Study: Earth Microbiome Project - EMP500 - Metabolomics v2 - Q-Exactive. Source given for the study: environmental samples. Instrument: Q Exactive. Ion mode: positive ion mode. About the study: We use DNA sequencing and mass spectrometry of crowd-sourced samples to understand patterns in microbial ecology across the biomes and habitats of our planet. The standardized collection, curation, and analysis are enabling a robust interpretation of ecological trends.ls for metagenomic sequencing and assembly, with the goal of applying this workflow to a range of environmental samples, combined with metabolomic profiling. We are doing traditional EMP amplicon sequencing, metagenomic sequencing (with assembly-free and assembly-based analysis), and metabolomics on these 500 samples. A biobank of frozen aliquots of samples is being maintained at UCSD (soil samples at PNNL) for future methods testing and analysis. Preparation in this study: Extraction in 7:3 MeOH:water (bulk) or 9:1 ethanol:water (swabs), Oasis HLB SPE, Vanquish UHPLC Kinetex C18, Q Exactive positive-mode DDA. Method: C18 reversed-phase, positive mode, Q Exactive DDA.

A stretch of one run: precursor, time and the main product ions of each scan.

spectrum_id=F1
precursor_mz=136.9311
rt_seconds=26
       m/z       相対強度
---------------------
  136.9309        100
  120.0533         27
  119.0604         55
  119.0352         62
  110.0349         84
  109.0759         30
   95.0602         30
   94.0401         58
   92.0495         37
   91.0541         22
   70.0654         26
   56.9653         41

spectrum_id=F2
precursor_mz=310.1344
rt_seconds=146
       m/z       相対強度
---------------------
  310.1341        100
  251.0915         49
  151.9165          7
   88.0761         10
   70.0654         29

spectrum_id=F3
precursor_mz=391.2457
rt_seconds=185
       m/z       相対強度
---------------------
  391.2502        100
  318.6603          6
  149.0233         18
  145.1163          7

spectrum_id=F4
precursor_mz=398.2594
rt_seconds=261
       m/z       相対強度
---------------------
  398.2591        100
  222.9756          2
  145.1001          2
   95.0853          2

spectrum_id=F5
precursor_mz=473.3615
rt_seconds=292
       m/z       相対強度
---------------------
  219.1377         70
  159.1161         52
  149.0955         56
  147.1165         45
  145.1009         54
  135.1163         56
  133.1010         57
  123.1166         45
  121.1015         60
  119.0862         42
  109.1012        100
  107.0860         56
   95.0854         83
   81.0699         78

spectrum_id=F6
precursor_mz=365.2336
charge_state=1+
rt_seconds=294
       m/z       相対強度
---------------------
  213.1631         82
  191.1431         68
  189.1634        100
  171.1167         90
  157.1009         69
  149.1324         63
  137.0595         70
  133.1012         63
  107.0855         74
   93.0698         96
   91.0542         67
   83.0491         62
   81.0700         84
   79.0544         61

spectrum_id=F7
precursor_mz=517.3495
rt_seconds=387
       m/z       相対強度
---------------------
  517.3500         58
  334.2804          2
  207.0223         13
  206.0188         63
  120.9661        100
   86.0601          3

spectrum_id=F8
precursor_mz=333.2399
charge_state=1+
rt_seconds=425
       m/z       相対強度
---------------------
  333.2397        100
  151.0960          9
   89.0598         13
   85.1012          9
   71.0859         16
   57.0703         14

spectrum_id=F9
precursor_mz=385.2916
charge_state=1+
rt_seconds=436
       m/z       相対強度
---------------------
  385.2925        100
  348.7781          4
  339.2290          4
  324.3259          7
  161.1320          6
  149.1327          4
  135.1166          6
  121.1008          8
  120.0650          4
  109.1009         10
  107.0857          4
   95.0856          9
   81.0700         11
   74.0603          6

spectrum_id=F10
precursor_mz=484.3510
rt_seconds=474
       m/z       相対強度
---------------------
  484.3452        100
  321.2765         45
  310.2787          4
  299.2571          7
  165.0888          8
   80.0344          4
   65.0370          4

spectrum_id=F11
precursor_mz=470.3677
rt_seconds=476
       m/z       相対強度
---------------------
  470.3701        100
  363.2852          6
  331.7354          4
  330.2136          5
  205.0236         14
  174.9338          4
  148.9977          9
  103.0398          4
   96.0924          4

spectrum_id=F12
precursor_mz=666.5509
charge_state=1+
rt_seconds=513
       m/z       相対強度
---------------------
  145.1222         15
   73.0650        100
   55.0547         12

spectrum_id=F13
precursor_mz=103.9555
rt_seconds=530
       m/z       相対強度
---------------------
   62.9294        100
   58.0656          6

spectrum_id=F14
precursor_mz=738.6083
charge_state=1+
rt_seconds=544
       m/z       相対強度
---------------------
  145.1222         16
   73.0650        100
   55.0547         12

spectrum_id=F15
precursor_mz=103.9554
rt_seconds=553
       m/z       相対強度
---------------------
   62.9294        100
   58.0656          6

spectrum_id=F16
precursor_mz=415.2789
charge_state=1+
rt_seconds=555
       m/z       相対強度
---------------------
  415.2781         44
  358.8447          4
  218.9077          4
  218.7939          4
  133.1483          3
  119.0855        100
  104.9923         60
  101.1035          3
   53.0365          3

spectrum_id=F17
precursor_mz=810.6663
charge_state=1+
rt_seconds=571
       m/z       相対強度
---------------------
  145.1222         16
   73.0651        100
   55.0547         13

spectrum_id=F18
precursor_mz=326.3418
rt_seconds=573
       m/z       相対強度
---------------------
  326.3419        100
   90.9765         19
   75.0895          5
   57.0704          6

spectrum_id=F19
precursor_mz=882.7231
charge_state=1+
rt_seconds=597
       m/z       相対強度
---------------------
  145.1221         19
   73.0650        100
   55.0547         14

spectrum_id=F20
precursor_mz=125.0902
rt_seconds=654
       m/z       相対強度
---------------------
  125.0903        100
   75.0999          5
   54.0190          5

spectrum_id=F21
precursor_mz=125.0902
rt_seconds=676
       m/z       相対強度
---------------------
  125.0903        100
   89.0304          6
   78.8996          7

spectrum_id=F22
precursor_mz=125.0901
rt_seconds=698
       m/z       相対強度
---------------------
  125.0903        100
   77.0747          6

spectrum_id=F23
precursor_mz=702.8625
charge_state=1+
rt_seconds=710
       m/z       相対強度
---------------------
  528.7867          2
  362.9260         16
  294.9390          5
  226.9514        100
  158.9640         50
   91.8703          2
   90.9766         48

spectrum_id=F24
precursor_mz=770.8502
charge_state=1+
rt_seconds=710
       m/z       相対強度
---------------------
  362.9263         18
  226.9514        100
  178.9763          3
  172.8653          3
  158.9640         61
  144.8859          3
   90.9766         49

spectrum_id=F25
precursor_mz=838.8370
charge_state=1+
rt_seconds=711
       m/z       相対強度
---------------------
  718.9665          6
  510.7408          7
  430.9112         12
  375.4328          6
  362.9270         16
  226.9515        100
  196.0881          6
  158.9640         49
  126.8753          6
   90.9764         41

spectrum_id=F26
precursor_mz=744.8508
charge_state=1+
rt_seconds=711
       m/z       相対強度
---------------------
  336.9276         27
  297.8876          8
  229.0304          8
  200.9519        100
  179.9132          8
   67.9219          5
   64.9778         56

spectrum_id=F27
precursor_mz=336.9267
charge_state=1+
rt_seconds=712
       m/z       相対強度
---------------------
  200.9521         16
   90.9765          3
   64.9777        100

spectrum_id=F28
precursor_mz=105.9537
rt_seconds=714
       m/z       相対強度
---------------------
   99.0032          7
   97.0076         80
   78.9972         15
   64.9276        100
   60.9869          8

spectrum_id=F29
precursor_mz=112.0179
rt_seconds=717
       m/z       相対強度
---------------------
  107.0126          3
  106.9628          7
   98.0072         50
   97.0095          6
   89.0019        100
   88.9523         34
   88.0042         10
   79.9966          3
   71.9405          5
   70.9420         71

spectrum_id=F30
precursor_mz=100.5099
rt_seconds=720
       m/z       相対強度
---------------------
   98.9612          3
   98.0072         20
   93.9558         13
   90.9476         28
   89.0019         41
   88.0043          3
   75.9455         15
   74.9355          3
   72.9374         55
   59.9307        100
   59.0608          6
   58.9609          5
   58.9432         14
   57.9353         35

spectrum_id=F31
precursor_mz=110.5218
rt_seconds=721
       m/z       相対強度
---------------------
   97.0094          7
   96.0092          6
   90.9476          3
   88.0041         18
   87.0040        100
   77.9989         17
   72.9373          4

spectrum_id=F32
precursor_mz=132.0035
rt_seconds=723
       m/z       相対強度
---------------------
  122.0192         51
  121.9660         15
  115.9640          7
  113.9636         63
  108.9583         11
   99.0032         26
   98.0072         11
   97.0095         24
   90.9477         50
   90.9032         26
   89.0020         19
   88.0043         44
   72.9374        100
   62.9294         20

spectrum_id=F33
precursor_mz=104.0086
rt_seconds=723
       m/z       相対強度
---------------------
   99.0032          8
   97.0076        100
   78.9972         17
   62.9294         38
   60.9869          8

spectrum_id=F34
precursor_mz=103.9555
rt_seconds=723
       m/z       相対強度
---------------------
   99.0032          8
   97.0076        100
   78.9972         18
   62.9295         35
   60.9869          8

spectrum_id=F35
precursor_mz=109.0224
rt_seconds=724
       m/z       相対強度
---------------------
   96.0093          9
   95.0117          8
   90.9476          6
   87.0041        100
   86.0064         72
   85.9455          4
   77.9989         11
   77.0012         10
   72.9373          8
   70.9420          2
   68.9429          7
   68.9353          3
   67.9352         88
   51.9404          2

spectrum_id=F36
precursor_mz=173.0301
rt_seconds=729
       m/z       相対強度
---------------------
  173.0303          3
  167.9511          3
  150.0141        100
  149.9855          3
  149.9403         24
  132.0033          9
  131.9742          5
  131.9297          7
  122.0191         55
  113.9638          4
   99.0030         10
   90.9033          7

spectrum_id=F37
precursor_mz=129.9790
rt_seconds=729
       m/z       相対強度
---------------------
  129.9788          3
  113.9636         25
  111.9683          5
  106.9633          2
   97.0076          8
   96.0092         11
   88.9525         13
   87.0041        100
   86.0064          6
   77.9989         10
   70.9421          7

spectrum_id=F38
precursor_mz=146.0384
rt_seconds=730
       m/z       相対強度
---------------------
  142.0258          4
  124.0148         36
  123.9642         53
  123.0228         74
  122.9706         19
  122.0191        100
  121.9658         26
  119.9750          6
  118.9672         12
  105.9535          4
  102.9892          6
   97.0075         13
   64.9275         11
   62.9294         12

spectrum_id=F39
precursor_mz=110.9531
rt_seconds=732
       m/z       相対強度
---------------------
  106.0148          3
   99.0131          5
   97.0095         50
   96.0093          6
   88.9524          8
   88.0042        100
   87.0041         81
   77.9988          7
   72.9372          4
   70.9420         14
   69.9430          5
   69.9337         16
   67.9352          7
   51.9405          9

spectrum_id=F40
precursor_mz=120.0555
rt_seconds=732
       m/z       相対強度
---------------------
  120.0555        100
  114.9515          6
  102.0908          4
  102.0133          6
   97.0076         95
   96.9410         22
   88.9522          7
   78.9971         17
   78.9306         29
   70.9421          9
   65.9429          4
   61.9283          5
   60.9869          4
   51.9590          3

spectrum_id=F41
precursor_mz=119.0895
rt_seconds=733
       m/z       相対強度
---------------------
  119.0896        100
  100.9568          3
   97.0073          9
   95.9439          4
   90.9477          4
   78.9305          6
   77.9331          4
   76.9331          3
   72.9371          2
   60.0766          7
   59.9307         23
   59.0732          3
   59.0689          3
   51.9116          1

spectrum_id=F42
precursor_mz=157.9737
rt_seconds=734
       m/z       相対強度
---------------------
  134.9724          5
  130.0074          4
  129.9786          4
  128.9510          3
  125.0025        100
  115.9639          6
  111.9684          6
  106.9920         49
  102.0916          4
   97.0077         39
   78.9971          7
   74.9377          3

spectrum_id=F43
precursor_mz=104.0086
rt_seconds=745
       m/z       相対強度
---------------------
   99.0032          7
   97.0076        100
   78.9971         16
   62.9294          9
   60.9869          8
   58.0655          6
